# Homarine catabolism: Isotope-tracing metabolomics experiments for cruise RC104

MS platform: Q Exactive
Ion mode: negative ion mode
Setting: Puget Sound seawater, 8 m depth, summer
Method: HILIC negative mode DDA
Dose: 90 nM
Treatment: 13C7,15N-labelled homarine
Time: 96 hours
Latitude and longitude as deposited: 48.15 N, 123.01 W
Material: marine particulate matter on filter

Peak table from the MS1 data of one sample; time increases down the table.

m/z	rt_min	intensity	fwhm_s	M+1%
85.028	11.92	4.9e4	56	-
293.176	11.97	1.7e4	55	-
172.976	11.99	4.7e4	37	-
263.912	11.99	2.3e4	13	45
199.169	11.99	1.5e4	14	-
61.017	12.01	2.3e4	15	-
61.003	12.01	1.6e4	17	-
235.121	12.01	1.4e4	29	-
96.976	12.03	6.1e4	75	-
208.949	12.03	3.6e4	20	-
222.929	12.03	2.1e4	30	-
316.901	12.03	1.6e4	17	-
272.924	12.03	1.4e4	32	-
113.023	12.06	7.7e4	42	-
61.001	12.06	5.2e4	7	-
363.078	12.06	2.9e4	20	-
173.045	12.06	2.1e4	16	-
248.973	12.06	1.6e4	34	-
131.045	12.08	4.8e4	13	-
188.056	12.08	2.1e4	17	-
134.985	12.08	1.8e4	40	-
267.072	12.10	2.5e4	24	-
286.070	12.10	1.9e4	18	-
76.969	12.12	1.0e5	97	-
61.115	12.12	6.6e4	4	-
61.017	12.12	6.3e4	5	-
141.000	12.12	6.0e4	6	-
148.112	12.12	3.4e4	57	-
256.946	12.12	2.5e4	36	-
164.071	12.12	2.0e4	6	-
174.973	12.12	1.7e4	36	-
171.025	12.12	1.6e4	13	-
145.049	12.14	5.6e4	27	-
212.236	12.14	1.9e4	28	-
255.923	12.14	1.7e4	36	-
173.977	12.14	1.5e4	47	-
180.957	12.14	1.5e4	34	-
241.011	12.14	1.4e4	9	-
61.017	12.16	8.5e4	7	-
124.050	12.16	4.4e4	29	-
166.028	12.16	1.9e4	11	-
258.944	12.16	1.4e4	34	-
346.055	12.19	4.2e4	35	-
112.984	12.19	2.7e4	40	-
138.030	12.19	2.0e4	22	-
67.029	12.19	1.7e4	14	-
61.026	12.19	1.4e4	11	-
68.013	12.21	8.2e4	11	-
121.028	12.21	5.8e4	10	-
66.008	12.21	4.3e4	10	-
114.018	12.21	3.4e4	32	-
113.034	12.21	2.6e4	31	-
141.965	12.21	1.5e4	16	-
84.019	12.21	1.5e4	36	-
146.096	12.21	1.4e4	45	-
302.027	12.23	4.0e4	11	-
103.919	12.23	1.5e4	13	-
76.987	12.23	1.5e4	7	-
173.046	12.23	1.4e4	18	-
272.054	12.26	1.1e5	22	-
95.024	12.26	6.8e4	11	-
302.006	12.26	3.6e4	11	-
111.019	12.26	3.1e4	17	-
112.039	12.26	1.7e4	19	-
96.953	12.26	1.4e4	21	-
202.003	12.28	1.1e5	23	-
131.035	12.28	9.4e4	13	-
107.024	12.28	9.3e4	10	-
157.051	12.28	8.2e4	14	-
147.042	12.28	6.9e4	24	-
171.067	12.28	6.2e4	14	-
111.055	12.28	5.5e4	14	-
121.039	12.28	5.5e4	14	-
90.008	12.28	5.2e4	6	-
116.024	12.28	4.5e4	9	-
162.066	12.28	4.1e4	16	-
254.028	12.28	3.8e4	17	-
120.019	12.28	3.6e4	9	-
198.078	12.28	3.6e4	8	-
504.165	12.28	3.1e4	37	-
108.055	12.28	3.0e4	11	-
134.071	12.28	2.8e4	14	-
139.050	12.28	2.8e4	12	-
202.073	12.28	2.7e4	6	-
94.029	12.28	2.6e4	4	-
173.082	12.28	2.6e4	21	-
119.024	12.28	2.5e4	15	-
94.003	12.28	2.5e4	10	-
166.061	12.28	2.4e4	13	-
150.030	12.28	2.3e4	10	-
215.045	12.28	2.3e4	16	-
144.014	12.28	2.3e4	13	-
135.055	12.28	2.2e4	11	-
69.008	12.28	2.2e4	8	-
135.066	12.28	2.1e4	18	-
135.030	12.28	2.0e4	21	-
161.082	12.28	1.9e4	10	-
118.003	12.28	1.7e4	41	-
98.035	12.28	1.6e4	11	-
184.062	12.28	1.6e4	15	-
